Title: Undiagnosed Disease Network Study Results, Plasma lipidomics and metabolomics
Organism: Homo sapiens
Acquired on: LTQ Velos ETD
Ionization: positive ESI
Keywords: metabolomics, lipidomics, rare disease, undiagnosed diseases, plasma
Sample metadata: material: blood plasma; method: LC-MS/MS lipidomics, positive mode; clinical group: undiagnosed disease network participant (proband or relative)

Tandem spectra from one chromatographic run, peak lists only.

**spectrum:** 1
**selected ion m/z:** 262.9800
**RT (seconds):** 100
m/e | intensity
:--- | :---
105.046 | 0.256
123.074 | 0.030
132.086 | 1.000
135.175 | 0.078
149.168 | 0.056
151.109 | 0.042
165.070 | 0.061
181.009 | 0.049
185.037 | 0.034
203.104 | 0.043
205.223 | 0.069
217.128 | 0.051
227.069 | 0.032
$$$$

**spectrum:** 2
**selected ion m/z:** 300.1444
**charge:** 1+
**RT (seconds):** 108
m/e | intensity
:--- | :---
97.045 | 0.069
99.130 | 0.039
124.063 | 0.049
165.089 | 0.074
168.011 | 0.140
169.016 | 0.049
195.163 | 0.208
200.153 | 0.118
208.247 | 0.040
225.020 | 0.048
226.250 | 0.037
240.200 | 0.178
240.964 | 0.095
242.224 | 0.123
258.849 | 0.050
274.018 | 0.059
282.215 | 0.466
283.190 | 1.000
$$$$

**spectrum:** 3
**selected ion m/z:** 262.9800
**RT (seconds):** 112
m/e | intensity
:--- | :---
104.938 | 0.437
129.023 | 0.107
132.098 | 1.000
136.921 | 0.043
139.095 | 0.053
164.814 | 0.083
193.201 | 0.076
203.194 | 0.061
205.075 | 0.072
222.136 | 0.063
245.310 | 0.633
$$$$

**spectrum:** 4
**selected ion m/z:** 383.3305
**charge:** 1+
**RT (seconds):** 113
m/e | intensity
:--- | :---
107.067 | 0.082
145.164 | 0.061
149.099 | 0.052
163.171 | 0.065
177.099 | 0.065
179.140 | 0.085
191.203 | 0.053
240.269 | 0.069
271.188 | 0.189
285.308 | 0.056
301.022 | 0.250
323.133 | 0.249
325.377 | 0.097
327.848 | 0.058
337.194 | 0.074
365.280 | 1.000
366.319 | 0.209
374.878 | 0.088
$$$$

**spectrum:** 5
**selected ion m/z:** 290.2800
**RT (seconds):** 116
m/e | intensity
:--- | :---
106.102 | 0.108
129.115 | 0.180
157.942 | 0.085
161.028 | 0.066
169.117 | 0.192
184.102 | 0.132
205.030 | 0.485
206.104 | 0.065
215.984 | 0.215
225.232 | 0.129
229.173 | 0.163
234.978 | 0.165
248.300 | 0.106
248.917 | 0.225
263.195 | 0.153
272.186 | 0.522
273.226 | 1.000
273.886 | 0.147
$$$$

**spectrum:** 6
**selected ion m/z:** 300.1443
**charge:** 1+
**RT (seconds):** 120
m/e | intensity
:--- | :---
91.028 | 0.041
100.046 | 0.047
129.111 | 0.060
160.108 | 0.063
170.189 | 0.091
200.255 | 0.115
210.190 | 0.051
212.946 | 0.054
226.279 | 0.101
241.175 | 0.237
242.076 | 0.050
254.096 | 0.095
259.002 | 0.106
264.263 | 0.132
268.269 | 0.065
282.248 | 0.510
283.161 | 1.000
284.003 | 0.050
$$$$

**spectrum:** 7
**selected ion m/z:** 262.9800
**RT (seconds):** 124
m/e | intensity
:--- | :---
104.995 | 0.463
146.184 | 0.232
150.078 | 0.039
151.108 | 0.037
152.993 | 0.039
168.162 | 0.035
181.075 | 0.094
203.171 | 0.085
206.028 | 0.063
217.250 | 0.159
220.928 | 0.083
244.268 | 0.110
245.216 | 1.000
245.969 | 0.075
$$$$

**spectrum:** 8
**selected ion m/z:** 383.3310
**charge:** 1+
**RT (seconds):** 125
m/e | intensity
:--- | :---
157.147 | 0.037
199.228 | 0.094
243.263 | 0.067
257.242 | 0.064
267.238 | 0.093
269.268 | 0.056
281.286 | 0.041
297.307 | 0.054
311.152 | 0.077
323.295 | 0.040
327.147 | 0.040
337.129 | 0.357
339.913 | 0.054
347.406 | 0.043
355.079 | 0.095
365.341 | 1.000
366.449 | 0.058
374.764 | 0.082
$$$$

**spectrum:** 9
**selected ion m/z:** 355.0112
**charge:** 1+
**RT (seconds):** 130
m/e | intensity
:--- | :---
229.158 | 0.034
239.012 | 0.056
247.112 | 0.092
263.162 | 0.063
264.991 | 0.114
293.044 | 0.307
293.976 | 0.059
295.014 | 0.314
297.266 | 0.064
308.912 | 1.000
309.969 | 0.050
311.016 | 0.241
337.051 | 0.758
338.124 | 0.198
347.292 | 0.084
$$$$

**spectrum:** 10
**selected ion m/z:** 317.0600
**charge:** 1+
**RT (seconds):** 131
m/e | intensity
:--- | :---
231.056 | 0.008
271.050 | 0.035
289.061 | 0.199
299.045 | 0.041
317.056 | 1.000
$$$$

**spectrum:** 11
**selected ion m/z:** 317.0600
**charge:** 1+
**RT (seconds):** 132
m/e | intensity
:--- | :---
117.151 | 0.059
163.144 | 0.161
187.069 | 0.045
213.059 | 0.038
230.246 | 0.045
256.306 | 0.116
257.232 | 0.154
258.088 | 0.055
259.133 | 0.127
271.110 | 0.735
287.170 | 0.046
289.096 | 0.747
299.144 | 1.000
302.263 | 0.039
$$$$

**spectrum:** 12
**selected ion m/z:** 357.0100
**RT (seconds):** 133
m/e | intensity
:--- | :---
143.081 | 0.018
160.060 | 0.007
229.081 | 0.007
247.092 | 0.109
252.997 | 0.021
267.013 | 0.035
295.008 | 0.013
295.991 | 0.008
296.987 | 0.183
310.011 | 0.008
311.003 | 0.161
313.018 | 0.014
338.998 | 0.015
357.008 | 1.000
$$$$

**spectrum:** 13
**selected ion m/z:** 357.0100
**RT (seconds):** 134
m/e | intensity
:--- | :---
171.152 | 0.143
240.293 | 0.124
247.298 | 0.212
254.183 | 0.203
258.320 | 0.089
280.140 | 0.058
287.226 | 0.062
295.090 | 0.388
296.902 | 0.686
301.135 | 0.063
311.128 | 0.753
312.181 | 0.050
313.143 | 0.340
327.202 | 0.122
329.189 | 0.050
333.760 | 0.113
339.172 | 1.000
340.206 | 0.632
$$$$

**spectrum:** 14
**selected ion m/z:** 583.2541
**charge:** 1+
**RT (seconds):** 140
m/e | intensity
:--- | :---
285.154 | 0.030
297.083 | 0.749
299.079 | 0.083
539.235 | 0.052
565.232 | 0.089
566.208 | 0.103
583.248 | 1.000
$$$$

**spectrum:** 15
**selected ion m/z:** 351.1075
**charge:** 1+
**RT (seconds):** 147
m/e | intensity
:--- | :---
163.155 | 0.049
193.178 | 0.077
210.157 | 0.454
211.177 | 1.000
212.210 | 0.045
218.032 | 0.092
219.257 | 0.043
293.227 | 0.057
307.038 | 0.094
315.220 | 0.062
319.106 | 0.047
331.306 | 0.069
332.305 | 0.430
333.283 | 0.695
337.351 | 0.036
$$$$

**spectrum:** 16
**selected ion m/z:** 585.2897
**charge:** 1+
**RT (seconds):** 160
m/e | intensity
:--- | :---
297.104 | 0.031
299.112 | 1.000
585.295 | 0.891
$$$$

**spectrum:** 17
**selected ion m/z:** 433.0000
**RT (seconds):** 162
m/e | intensity
:--- | :---
268.918 | 1.000
350.939 | 0.089
415.177 | 0.319
416.207 | 0.168
$$$$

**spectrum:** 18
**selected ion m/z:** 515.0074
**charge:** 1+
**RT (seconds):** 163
m/e | intensity
:--- | :---
104.992 | 0.333
186.995 | 1.000
268.998 | 0.449
$$$$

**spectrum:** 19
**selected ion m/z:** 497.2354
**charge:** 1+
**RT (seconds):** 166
m/e | intensity
:--- | :---
164.982 | 0.077
167.013 | 0.034
210.082 | 0.030
213.056 | 0.032
293.035 | 0.032
332.904 | 0.682
374.967 | 0.149
383.308 | 0.042
398.937 | 0.064
409.208 | 0.032
414.875 | 1.000
415.916 | 0.034
437.235 | 0.112
438.328 | 0.057
439.209 | 0.039
453.005 | 0.065
479.211 | 0.252
480.279 | 0.074
$$$$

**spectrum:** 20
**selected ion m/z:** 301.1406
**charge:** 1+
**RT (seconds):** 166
m/e | intensity
:--- | :---
128.954 | 0.007
136.940 | 0.030
180.103 | 0.006
245.078 | 0.015
255.113 | 0.098
256.115 | 0.008
272.148 | 0.010
283.107 | 0.013
284.113 | 0.012
301.143 | 1.000
$$$$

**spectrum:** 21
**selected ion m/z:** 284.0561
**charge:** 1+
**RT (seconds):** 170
m/e | intensity
:--- | :---
133.051 | 0.071
170.152 | 0.050
177.111 | 0.043
178.161 | 0.088
197.205 | 0.048
202.096 | 0.033
205.062 | 1.000
214.088 | 0.034
220.086 | 0.279
225.176 | 0.079
238.293 | 0.036
239.261 | 0.061
241.192 | 0.113
242.125 | 0.099
255.241 | 0.061
256.218 | 0.061
266.120 | 0.343
267.211 | 0.494
$$$$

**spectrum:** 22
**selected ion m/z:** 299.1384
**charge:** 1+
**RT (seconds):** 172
m/e | intensity
:--- | :---
123.113 | 0.153
149.130 | 0.333
198.127 | 0.161
199.093 | 0.165
203.130 | 0.151
207.225 | 0.215
221.188 | 0.300
226.275 | 0.111
238.251 | 0.560
241.149 | 0.395
243.243 | 0.200
255.164 | 0.506
257.226 | 0.762
265.215 | 0.158
267.221 | 0.265
271.212 | 0.514
281.277 | 1.000
282.308 | 0.642
$$$$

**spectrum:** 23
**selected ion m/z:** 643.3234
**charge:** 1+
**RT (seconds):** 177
m/e | intensity
:--- | :---
94.030 | 0.043
109.977 | 0.036
110.042 | 0.041
118.876 | 0.034
123.020 | 0.049
164.840 | 0.037
166.819 | 0.036
204.081 | 0.038
273.315 | 0.043
275.169 | 0.044
299.139 | 1.000
319.784 | 0.045
331.096 | 0.058
500.895 | 0.052
511.552 | 0.041
536.947 | 0.038
$$$$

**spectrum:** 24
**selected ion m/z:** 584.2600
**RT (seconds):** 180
m/e | intensity
:--- | :---
286.131 | 0.585
297.123 | 0.255
298.127 | 0.078
299.139 | 1.000
511.234 | 0.055
525.250 | 0.046
569.240 | 0.071
584.260 | 0.645
$$$$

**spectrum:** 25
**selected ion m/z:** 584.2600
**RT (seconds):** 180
m/e | intensity
:--- | :---
275.123 | 0.075
284.070 | 0.111
285.105 | 0.081
286.081 | 0.778
297.083 | 0.374
298.072 | 0.215
299.090 | 1.000
300.117 | 0.229
301.127 | 0.053
309.078 | 0.105
335.183 | 0.075
467.208 | 0.099
511.224 | 0.218
525.263 | 0.191
540.251 | 0.296
566.270 | 0.135
567.227 | 0.316
569.308 | 0.135
$$$$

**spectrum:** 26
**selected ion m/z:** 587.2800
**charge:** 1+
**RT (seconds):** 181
m/e | intensity
:--- | :---
299.082 | 0.625
300.091 | 1.000
301.081 | 0.711
505.193 | 0.031
$$$$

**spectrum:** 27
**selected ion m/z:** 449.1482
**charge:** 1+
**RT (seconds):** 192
m/e | intensity
:--- | :---
128.954 | 0.044
260.993 | 0.144
275.201 | 0.124
337.023 | 0.541
367.081 | 0.087
393.086 | 1.000
449.147 | 0.170
$$$$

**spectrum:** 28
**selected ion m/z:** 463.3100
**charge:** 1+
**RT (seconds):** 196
m/e | intensity
:--- | :---
253.195 | 0.082
271.206 | 0.150
288.204 | 0.039
289.216 | 1.000
463.305 | 0.154
$$$$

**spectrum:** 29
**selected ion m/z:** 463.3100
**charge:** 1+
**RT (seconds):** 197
m/e | intensity
:--- | :---
271.225 | 0.083
289.203 | 1.000
303.222 | 0.031
417.268 | 0.219
427.266 | 0.112
445.275 | 0.372
$$$$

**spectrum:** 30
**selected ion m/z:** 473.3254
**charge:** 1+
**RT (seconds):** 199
m/e | intensity
:--- | :---
173.123 | 0.099
189.086 | 0.088
235.171 | 0.159
353.188 | 0.084
363.229 | 0.071
375.113 | 0.108
391.204 | 0.212
392.143 | 0.093
409.229 | 0.220
413.357 | 0.115
414.136 | 0.074
415.287 | 0.148
417.207 | 0.192
427.346 | 0.209
429.084 | 0.169
437.326 | 0.408
455.343 | 1.000
456.217 | 0.105
$$$$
